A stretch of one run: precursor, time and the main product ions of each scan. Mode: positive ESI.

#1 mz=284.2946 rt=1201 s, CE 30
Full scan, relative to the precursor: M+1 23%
peaks <- data.frame(peak_mz = c(53.234, 63.258, 83.523, 103.439, 155.716, 196.655, 198.311, 240.849, 265.989, 284.295),
  rel_int = c(13, 16, 14, 14, 13, 14, 13, 13, 14, 100))

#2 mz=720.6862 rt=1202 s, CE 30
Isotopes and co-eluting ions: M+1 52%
peaks <- data.frame(peak_mz = c(89.949, 98.049, 158.926, 191.108, 430.504, 490.953, 526.263),
  rel_int = c(68, 69, 100, 77, 75, 83, 88))

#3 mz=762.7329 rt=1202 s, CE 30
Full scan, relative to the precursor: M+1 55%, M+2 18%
peaks <- data.frame(peak_mz = c(88.112, 102.128, 265.112, 306.354, 363.727, 625.532),
  rel_int = c(100, 3, 3, 3, 3, 3))

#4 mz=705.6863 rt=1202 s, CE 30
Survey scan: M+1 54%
peaks <- data.frame(peak_mz = c(78.384, 96.712, 102.143, 120.284, 141.170, 184.075, 564.326),
  rel_int = c(95, 92, 88, 99, 93, 100, 97))

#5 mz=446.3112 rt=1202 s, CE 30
peaks <- data.frame(peak_mz = c(60.433, 88.112, 102.128, 344.470),
  rel_int = c(21, 100, 27, 22))

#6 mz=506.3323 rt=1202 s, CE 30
peaks <- data.frame(peak_mz = c(71.653, 88.112, 103.865, 228.091),
  rel_int = c(13, 100, 13, 18))

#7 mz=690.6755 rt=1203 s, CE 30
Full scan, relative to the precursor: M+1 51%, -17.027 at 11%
peaks <- data.frame(peak_mz = c(95.086, 253.907, 263.238, 331.063, 411.322),
  rel_int = c(100, 62, 63, 58, 70))

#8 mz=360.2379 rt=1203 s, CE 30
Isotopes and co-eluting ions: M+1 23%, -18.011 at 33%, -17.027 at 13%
peaks <- data.frame(peak_mz = c(59.061, 88.112, 102.128, 175.795),
  rel_int = c(28, 100, 30, 21))

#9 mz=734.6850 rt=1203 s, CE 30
peaks <- data.frame(peak_mz = c(80.286, 88.112, 90.786, 97.368, 169.994, 185.908, 262.600),
  rel_int = c(13, 100, 16, 14, 16, 14, 13))

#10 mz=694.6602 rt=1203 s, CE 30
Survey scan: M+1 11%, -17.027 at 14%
peaks <- data.frame(peak_mz = c(97.101, 362.877, 584.515, 588.486),
  rel_int = c(100, 72, 71, 79))

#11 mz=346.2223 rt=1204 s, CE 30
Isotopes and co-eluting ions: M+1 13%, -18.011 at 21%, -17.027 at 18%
peaks <- data.frame(peak_mz = c(88.112, 89.534, 101.885, 101.937, 171.665, 240.674),
  rel_int = c(100, 56, 46, 43, 53, 42))

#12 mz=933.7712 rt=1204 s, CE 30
peaks <- data.frame(peak_mz = c(137.920, 160.799, 284.133, 382.249, 435.681, 576.899, 587.472, 672.533, 774.310, 800.237),
  rel_int = c(90, 88, 97, 98, 93, 91, 93, 100, 94, 92))

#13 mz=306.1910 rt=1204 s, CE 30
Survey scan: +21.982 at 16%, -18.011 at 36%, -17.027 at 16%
peaks <- data.frame(peak_mz = c(52.882, 71.328, 89.438, 152.198, 212.296, 218.694),
  rel_int = c(79, 97, 100, 80, 79, 88))

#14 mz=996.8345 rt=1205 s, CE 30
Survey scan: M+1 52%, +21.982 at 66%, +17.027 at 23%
peaks <- data.frame(peak_mz = c(114.146, 135.117, 282.281, 307.298, 308.296, 310.310, 310.357, 311.315, 488.960),
  rel_int = c(3, 4, 4, 5, 3, 100, 4, 7, 3))

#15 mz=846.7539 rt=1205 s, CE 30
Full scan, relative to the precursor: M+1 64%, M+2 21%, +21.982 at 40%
peaks <- data.frame(peak_mz = c(90.119, 184.073, 430.927),
  rel_int = c(64, 100, 83))

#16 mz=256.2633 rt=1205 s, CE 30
peaks <- data.frame(peak_mz = c(112.130, 194.010, 256.263),
  rel_int = c(8, 16, 100))

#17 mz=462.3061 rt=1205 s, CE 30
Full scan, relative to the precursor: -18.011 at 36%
peaks <- data.frame(peak_mz = c(59.060, 88.112, 102.128, 444.767),
  rel_int = c(23, 100, 76, 18))

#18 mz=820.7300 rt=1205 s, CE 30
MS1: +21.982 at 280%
peaks <- data.frame(peak_mz = c(127.281, 198.774, 344.138),
  rel_int = c(100, 90, 99))

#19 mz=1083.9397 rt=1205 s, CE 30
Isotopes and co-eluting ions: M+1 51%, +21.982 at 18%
peaks <- data.frame(peak_mz = c(144.677, 310.312),
  rel_int = c(86, 100))

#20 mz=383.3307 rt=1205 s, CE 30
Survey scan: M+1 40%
peaks <- data.frame(peak_mz = c(88.112, 163.148, 259.085, 350.971, 383.330),
  rel_int = c(30, 19, 17, 15, 100))

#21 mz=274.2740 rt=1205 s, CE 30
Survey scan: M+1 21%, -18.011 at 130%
peaks <- data.frame(peak_mz = c(50.634, 52.659, 55.652, 58.843, 60.528, 70.963, 130.925, 160.311, 229.476, 274.274),
  rel_int = c(13, 11, 12, 12, 10, 12, 10, 11, 12, 100))

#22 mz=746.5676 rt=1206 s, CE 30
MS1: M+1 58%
peaks <- data.frame(peak_mz = c(89.060, 133.086, 310.312, 339.289),
  rel_int = c(100, 82, 93, 54))

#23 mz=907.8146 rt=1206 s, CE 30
peaks <- data.frame(peak_mz = c(122.057, 141.869, 317.891, 342.235, 588.505),
  rel_int = c(87, 97, 98, 100, 98))

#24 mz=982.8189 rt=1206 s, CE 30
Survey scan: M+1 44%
peaks <- data.frame(peak_mz = c(112.973, 203.812, 284.700, 310.310, 576.554, 590.563, 761.162),
  rel_int = c(54, 63, 52, 100, 97, 63, 59))

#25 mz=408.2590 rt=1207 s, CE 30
peaks <- data.frame(peak_mz = c(85.988, 88.112, 99.002, 195.123, 239.875),
  rel_int = c(59, 84, 73, 100, 77))

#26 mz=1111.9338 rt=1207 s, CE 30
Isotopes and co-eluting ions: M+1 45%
peaks <- data.frame(peak_mz = c(224.925, 310.312, 617.553, 697.333),
  rel_int = c(21, 25, 100, 23))

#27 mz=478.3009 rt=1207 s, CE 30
peaks <- data.frame(peak_mz = c(88.112),
  rel_int = c(100))

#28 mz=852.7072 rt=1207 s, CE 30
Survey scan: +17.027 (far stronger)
peaks <- data.frame(peak_mz = c(138.390, 148.831, 256.181, 381.631),
  rel_int = c(100, 84, 82, 87))

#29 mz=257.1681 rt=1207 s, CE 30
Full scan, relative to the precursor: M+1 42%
peaks <- data.frame(peak_mz = c(175.088, 244.946, 257.167),
  rel_int = c(12, 12, 100))

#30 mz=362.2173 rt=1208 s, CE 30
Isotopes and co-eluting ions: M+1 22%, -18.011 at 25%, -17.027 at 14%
peaks <- data.frame(peak_mz = c(52.131, 72.793, 88.112, 95.307, 133.077, 166.622),
  rel_int = c(65, 61, 100, 65, 80, 84))

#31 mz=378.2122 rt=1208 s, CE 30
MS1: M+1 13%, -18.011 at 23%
peaks <- data.frame(peak_mz = c(57.034, 72.090, 88.112, 179.856, 225.890, 292.722),
  rel_int = c(53, 47, 100, 51, 57, 52))

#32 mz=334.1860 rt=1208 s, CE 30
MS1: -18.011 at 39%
peaks <- data.frame(peak_mz = c(79.081, 79.919, 97.065, 100.895, 118.986, 124.056, 126.966, 153.005, 203.997, 230.856),
  rel_int = c(86, 95, 100, 92, 87, 91, 87, 91, 98, 94))

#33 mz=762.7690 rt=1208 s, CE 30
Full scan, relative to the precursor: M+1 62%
peaks <- data.frame(peak_mz = c(84.638, 88.112, 90.532, 95.444, 102.127, 707.895),
  rel_int = c(3, 3, 3, 3, 100, 4))

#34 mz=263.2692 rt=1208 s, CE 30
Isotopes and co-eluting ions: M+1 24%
peaks <- data.frame(peak_mz = c(96.020, 132.138, 146.155, 206.005),
  rel_int = c(8, 100, 15, 10))

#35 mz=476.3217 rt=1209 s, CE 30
peaks <- data.frame(peak_mz = c(65.610, 68.722, 71.376, 88.112, 89.426, 102.843, 153.905, 208.364, 215.016),
  rel_int = c(24, 27, 24, 100, 22, 27, 21, 25, 26))

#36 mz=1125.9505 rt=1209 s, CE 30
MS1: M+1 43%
peaks <- data.frame(peak_mz = c(145.108, 208.037, 216.773, 617.548),
  rel_int = c(40, 66, 40, 100))

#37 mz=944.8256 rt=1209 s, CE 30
peaks <- data.frame(peak_mz = c(107.085, 109.102, 119.085, 502.355, 623.512),
  rel_int = c(74, 100, 66, 54, 65))

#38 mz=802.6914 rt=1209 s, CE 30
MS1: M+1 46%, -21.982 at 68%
peaks <- data.frame(peak_mz = c(95.085, 102.128, 109.101, 135.117, 184.074, 260.770, 325.275, 545.454, 559.467),
  rel_int = c(100, 74, 57, 90, 57, 43, 59, 69, 57))

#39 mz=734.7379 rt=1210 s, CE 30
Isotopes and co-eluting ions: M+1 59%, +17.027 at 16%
peaks <- data.frame(peak_mz = c(88.112, 102.067, 152.184, 332.797),
  rel_int = c(100, 75, 78, 78))

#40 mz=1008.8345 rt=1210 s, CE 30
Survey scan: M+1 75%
peaks <- data.frame(peak_mz = c(105.875, 310.312, 476.003, 601.558),
  rel_int = c(31, 53, 36, 100))

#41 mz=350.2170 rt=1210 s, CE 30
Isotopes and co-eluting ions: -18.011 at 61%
peaks <- data.frame(peak_mz = c(65.403, 72.687, 110.891, 117.899),
  rel_int = c(98, 97, 98, 100))

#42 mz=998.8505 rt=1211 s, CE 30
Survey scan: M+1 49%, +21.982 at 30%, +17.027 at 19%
peaks <- data.frame(peak_mz = c(142.031, 310.310, 311.315, 364.344, 454.939, 591.538, 592.544, 768.409),
  rel_int = c(3, 100, 5, 4, 3, 42, 4, 4))

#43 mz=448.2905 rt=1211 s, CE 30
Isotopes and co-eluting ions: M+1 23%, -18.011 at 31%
peaks <- data.frame(peak_mz = c(88.112, 102.128, 119.850, 313.780),
  rel_int = c(100, 11, 8, 9))

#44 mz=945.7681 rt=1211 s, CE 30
peaks <- data.frame(peak_mz = c(156.390, 216.165, 397.347, 560.404),
  rel_int = c(96, 97, 100, 95))

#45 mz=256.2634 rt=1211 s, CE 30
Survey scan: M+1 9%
peaks <- data.frame(peak_mz = c(146.057, 194.010, 256.263),
  rel_int = c(9, 21, 100))

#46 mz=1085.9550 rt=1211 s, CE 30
peaks <- data.frame(peak_mz = c(184.075, 305.365, 310.308, 591.545, 608.083, 702.128, 1038.257),
  rel_int = c(63, 58, 100, 74, 66, 54, 66))

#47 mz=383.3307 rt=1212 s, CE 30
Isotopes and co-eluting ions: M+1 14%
peaks <- data.frame(peak_mz = c(52.949, 58.987, 76.914, 88.112, 102.129, 128.008, 137.096, 383.329),
  rel_int = c(14, 16, 15, 17, 15, 14, 14, 100))

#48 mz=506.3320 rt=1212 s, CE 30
peaks <- data.frame(peak_mz = c(60.036, 88.112, 102.128, 208.923),
  rel_int = c(11, 100, 23, 14))

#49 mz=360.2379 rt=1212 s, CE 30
peaks <- data.frame(peak_mz = c(57.992, 88.112, 114.969, 326.765),
  rel_int = c(21, 100, 17, 20))

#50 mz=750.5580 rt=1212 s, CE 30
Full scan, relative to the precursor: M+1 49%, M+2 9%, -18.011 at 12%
peaks <- data.frame(peak_mz = c(86.898, 88.112, 89.115, 361.092, 502.371, 638.925, 740.260),
  rel_int = c(2, 100, 3, 2, 2, 2, 2))

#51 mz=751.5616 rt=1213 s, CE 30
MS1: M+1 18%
peaks <- data.frame(peak_mz = c(88.112, 89.116, 190.037, 230.734, 393.837, 492.789),
  rel_int = c(100, 10, 3, 3, 3, 3))

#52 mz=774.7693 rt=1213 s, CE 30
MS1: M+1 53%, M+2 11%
peaks <- data.frame(peak_mz = c(88.112, 184.073, 242.057, 250.066, 372.660),
  rel_int = c(100, 8, 4, 4, 5))

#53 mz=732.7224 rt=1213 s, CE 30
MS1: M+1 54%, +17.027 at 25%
peaks <- data.frame(peak_mz = c(89.060, 91.908, 100.929, 133.087, 591.556, 659.407),
  rel_int = c(93, 38, 37, 100, 38, 36))

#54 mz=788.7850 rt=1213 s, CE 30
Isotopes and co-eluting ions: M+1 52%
peaks <- data.frame(peak_mz = c(102.127, 107.246, 120.634, 184.075, 673.991),
  rel_int = c(100, 13, 11, 16, 13))

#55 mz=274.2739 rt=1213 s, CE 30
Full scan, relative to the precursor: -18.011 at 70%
peaks <- data.frame(peak_mz = c(56.232, 57.142, 71.720, 160.577, 193.121, 274.273),
  rel_int = c(15, 14, 15, 17, 18, 100))

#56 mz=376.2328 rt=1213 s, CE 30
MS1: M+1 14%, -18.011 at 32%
peaks <- data.frame(peak_mz = c(59.060, 59.685, 88.112, 217.576, 301.306),
  rel_int = c(23, 20, 100, 16, 18))

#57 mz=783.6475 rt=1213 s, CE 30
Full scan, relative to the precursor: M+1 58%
peaks <- data.frame(peak_mz = c(93.915, 118.254, 121.401, 155.630, 165.284, 189.310, 222.326, 246.716, 259.422, 783.640),
  rel_int = c(17, 18, 17, 19, 18, 18, 18, 16, 17, 100))

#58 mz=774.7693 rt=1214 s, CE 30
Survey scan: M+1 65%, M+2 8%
peaks <- data.frame(peak_mz = c(88.112, 89.115, 119.110, 184.073, 582.075),
  rel_int = c(100, 15, 15, 19, 18))

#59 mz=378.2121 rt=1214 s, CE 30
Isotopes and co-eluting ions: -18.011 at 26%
peaks <- data.frame(peak_mz = c(88.112, 92.924, 197.108, 218.132),
  rel_int = c(100, 68, 66, 72))

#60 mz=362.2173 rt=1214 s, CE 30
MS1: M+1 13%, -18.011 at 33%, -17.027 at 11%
peaks <- data.frame(peak_mz = c(50.164, 55.640, 63.441, 72.153, 74.096, 81.667, 88.112, 102.696, 109.100, 145.435),
  rel_int = c(34, 32, 40, 30, 44, 33, 100, 31, 37, 35))

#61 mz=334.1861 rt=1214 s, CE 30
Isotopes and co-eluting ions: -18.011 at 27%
peaks <- data.frame(peak_mz = c(52.946, 56.991, 97.065, 146.036, 171.958),
  rel_int = c(85, 84, 93, 100, 83))

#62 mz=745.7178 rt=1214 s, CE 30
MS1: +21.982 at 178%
peaks <- data.frame(peak_mz = c(89.060, 104.862, 133.087),
  rel_int = c(60, 47, 100))

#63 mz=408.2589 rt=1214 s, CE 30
peaks <- data.frame(peak_mz = c(87.009, 88.112, 136.064, 273.274, 315.799),
  rel_int = c(75, 100, 78, 83, 81))

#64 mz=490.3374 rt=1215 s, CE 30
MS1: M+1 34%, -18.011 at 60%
peaks <- data.frame(peak_mz = c(74.096, 88.112, 193.126, 219.855, 366.194),
  rel_int = c(15, 100, 12, 12, 11))

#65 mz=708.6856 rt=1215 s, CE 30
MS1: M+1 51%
peaks <- data.frame(peak_mz = c(92.602, 131.179, 189.537, 495.265, 551.329, 607.387),
  rel_int = c(34, 32, 35, 100, 90, 51))

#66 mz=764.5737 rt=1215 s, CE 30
peaks <- data.frame(peak_mz = c(81.070, 95.085, 102.127, 109.101, 297.242, 479.413, 507.443, 519.448, 535.472, 563.502),
  rel_int = c(3, 4, 100, 3, 3, 3, 11, 2, 14, 6))

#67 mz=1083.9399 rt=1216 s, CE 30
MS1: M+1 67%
peaks <- data.frame(peak_mz = c(310.311, 575.546, 589.556, 590.569),
  rel_int = c(71, 27, 100, 26))

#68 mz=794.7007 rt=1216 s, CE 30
peaks <- data.frame(peak_mz = c(95.086, 132.138, 209.837, 347.860, 430.892, 527.405, 547.474),
  rel_int = c(69, 64, 54, 51, 60, 100, 68))

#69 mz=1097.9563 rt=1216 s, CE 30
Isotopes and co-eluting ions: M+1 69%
peaks <- data.frame(peak_mz = c(117.888, 310.311, 317.142, 429.196, 488.123, 589.561),
  rel_int = c(30, 100, 31, 32, 29, 100))

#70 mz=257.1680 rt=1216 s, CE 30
peaks <- data.frame(peak_mz = c(66.961, 94.057, 132.068, 250.207, 257.168),
  rel_int = c(10, 9, 9, 11, 100))

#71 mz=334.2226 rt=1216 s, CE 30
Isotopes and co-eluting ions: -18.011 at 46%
peaks <- data.frame(peak_mz = c(55.762, 97.065, 99.044, 121.370, 188.718, 200.645),
  rel_int = c(55, 100, 60, 62, 55, 61))

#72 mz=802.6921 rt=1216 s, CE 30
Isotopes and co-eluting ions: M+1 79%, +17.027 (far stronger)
peaks <- data.frame(peak_mz = c(184.073, 387.718, 505.196, 545.452),
  rel_int = c(100, 87, 86, 83))

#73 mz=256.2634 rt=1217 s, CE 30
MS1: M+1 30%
peaks <- data.frame(peak_mz = c(66.114, 74.280, 74.301, 125.813, 250.222, 256.263),
  rel_int = c(7, 7, 7, 7, 7, 100))

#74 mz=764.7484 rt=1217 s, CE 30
peaks <- data.frame(peak_mz = c(88.112, 102.128, 103.131, 348.759, 372.095, 446.269, 612.578, 618.124),
  rel_int = c(2, 100, 2, 2, 1, 1, 1, 2))

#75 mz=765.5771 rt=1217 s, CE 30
peaks <- data.frame(peak_mz = c(102.128, 103.131, 118.898, 136.169, 507.449, 597.921),
  rel_int = c(100, 10, 2, 3, 4, 2))

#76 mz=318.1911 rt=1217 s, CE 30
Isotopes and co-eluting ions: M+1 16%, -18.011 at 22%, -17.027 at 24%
peaks <- data.frame(peak_mz = c(65.692, 78.805, 79.307, 93.207, 112.452, 147.705, 160.363, 196.521),
  rel_int = c(81, 92, 84, 100, 89, 83, 100, 77))

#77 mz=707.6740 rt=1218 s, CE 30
peaks <- data.frame(peak_mz = c(111.117, 495.267, 551.330, 607.387),
  rel_int = c(59, 90, 100, 95))

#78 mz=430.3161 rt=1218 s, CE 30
peaks <- data.frame(peak_mz = c(88.112, 102.127, 103.192, 105.546, 144.410, 158.568, 297.704),
  rel_int = c(100, 32, 13, 14, 15, 13, 14))

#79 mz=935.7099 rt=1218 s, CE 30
peaks <- data.frame(peak_mz = c(101.030, 122.926, 218.052, 243.295, 416.094, 420.690, 484.056, 633.488, 682.132, 935.701),
  rel_int = c(15, 12, 14, 12, 13, 15, 12, 17, 17, 100))

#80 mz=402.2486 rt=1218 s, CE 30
peaks <- data.frame(peak_mz = c(88.112, 102.128, 110.575, 195.259),
  rel_int = c(100, 37, 13, 14))

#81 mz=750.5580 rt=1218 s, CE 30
peaks <- data.frame(peak_mz = c(88.112, 102.128),
  rel_int = c(100, 2))

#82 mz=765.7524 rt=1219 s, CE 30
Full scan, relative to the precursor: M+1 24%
peaks <- data.frame(peak_mz = c(95.086, 102.128, 103.131, 125.122, 173.139, 318.892, 507.445, 523.471),
  rel_int = c(4, 100, 16, 4, 3, 3, 9, 7))

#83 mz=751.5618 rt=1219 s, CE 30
peaks <- data.frame(peak_mz = c(88.112, 88.589, 89.115, 92.354, 92.435, 102.128, 108.549),
  rel_int = c(100, 2, 8, 2, 2, 2, 2))

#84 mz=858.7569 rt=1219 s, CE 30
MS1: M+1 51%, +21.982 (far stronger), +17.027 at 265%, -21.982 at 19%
peaks <- data.frame(peak_mz = c(95.085, 123.117, 201.088, 250.233, 258.219, 562.488),
  rel_int = c(100, 75, 80, 78, 79, 91))

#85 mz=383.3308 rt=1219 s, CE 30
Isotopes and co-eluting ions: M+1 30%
peaks <- data.frame(peak_mz = c(85.101, 88.112, 249.758, 333.184, 383.330),
  rel_int = c(13, 20, 13, 14, 100))

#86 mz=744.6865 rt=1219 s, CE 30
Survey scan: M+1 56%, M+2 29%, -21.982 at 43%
peaks <- data.frame(peak_mz = c(116.608, 143.556, 152.178),
  rel_int = c(96, 100, 90))

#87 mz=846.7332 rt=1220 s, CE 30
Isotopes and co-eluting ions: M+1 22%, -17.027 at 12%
peaks <- data.frame(peak_mz = c(103.405, 129.116, 279.821, 575.930),
  rel_int = c(67, 96, 100, 84))

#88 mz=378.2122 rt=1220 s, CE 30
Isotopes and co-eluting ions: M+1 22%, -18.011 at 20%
peaks <- data.frame(peak_mz = c(54.389, 82.206, 88.112, 153.959),
  rel_int = c(48, 50, 100, 54))

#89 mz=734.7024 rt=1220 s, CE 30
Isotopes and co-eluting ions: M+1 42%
peaks <- data.frame(peak_mz = c(88.112, 160.941, 321.563, 659.788),
  rel_int = c(100, 75, 72, 68))

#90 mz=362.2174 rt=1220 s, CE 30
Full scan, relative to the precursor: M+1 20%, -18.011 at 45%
peaks <- data.frame(peak_mz = c(62.056, 69.225, 78.557, 88.112, 92.508, 105.398, 130.006, 249.418, 265.527),
  rel_int = c(53, 53, 55, 100, 48, 48, 50, 49, 56))

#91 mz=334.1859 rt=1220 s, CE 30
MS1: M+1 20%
peaks <- data.frame(peak_mz = c(57.932, 86.107, 270.617, 306.452),
  rel_int = c(91, 87, 100, 90))

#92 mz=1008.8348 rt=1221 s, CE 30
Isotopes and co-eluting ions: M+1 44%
peaks <- data.frame(peak_mz = c(109.101, 121.101, 135.116, 307.299, 310.311, 322.311, 670.553, 672.566),
  rel_int = c(48, 30, 38, 41, 100, 78, 42, 34))

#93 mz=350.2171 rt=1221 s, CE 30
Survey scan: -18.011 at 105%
peaks <- data.frame(peak_mz = c(70.495, 102.203, 152.187),
  rel_int = c(85, 100, 92))

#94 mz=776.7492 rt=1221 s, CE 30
peaks <- data.frame(peak_mz = c(88.112, 89.060, 102.128, 116.146, 372.285, 600.777, 603.138),
  rel_int = c(93, 61, 100, 45, 45, 53, 47))

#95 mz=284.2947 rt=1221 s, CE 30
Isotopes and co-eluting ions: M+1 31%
peaks <- data.frame(peak_mz = c(52.080, 284.295),
  rel_int = c(11, 100))

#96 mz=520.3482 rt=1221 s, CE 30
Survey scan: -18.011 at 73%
peaks <- data.frame(peak_mz = c(88.112, 101.766, 102.128),
  rel_int = c(100, 20, 78))

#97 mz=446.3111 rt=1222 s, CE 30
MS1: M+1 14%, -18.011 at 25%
peaks <- data.frame(peak_mz = c(79.200, 88.112, 93.206, 94.960, 97.575, 102.128, 166.363),
  rel_int = c(11, 100, 12, 12, 13, 39, 13))

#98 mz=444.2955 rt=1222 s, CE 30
peaks <- data.frame(peak_mz = c(88.111, 102.127, 165.054, 166.175, 270.765),
  rel_int = c(100, 52, 23, 21, 22))

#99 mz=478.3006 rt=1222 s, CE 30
peaks <- data.frame(peak_mz = c(88.112, 102.128),
  rel_int = c(100, 1))

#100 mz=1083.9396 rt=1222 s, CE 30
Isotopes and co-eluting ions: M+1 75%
peaks <- data.frame(peak_mz = c(310.309, 384.404, 491.206),
  rel_int = c(100, 71, 64))

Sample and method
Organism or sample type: Caenorhabditis elegans
Instrument: Thermo Orbitrap ID-X Tribrid
Time: day 1 adult
Method: positive mode lipidomics, C18
Genotype: osm-8(dr170) mutant
Material: whole worms (day 1 adults)
Medium: NGM plates with OP50, 51 mM NaCl
Run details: sample source: C.Elegans tissue
Study: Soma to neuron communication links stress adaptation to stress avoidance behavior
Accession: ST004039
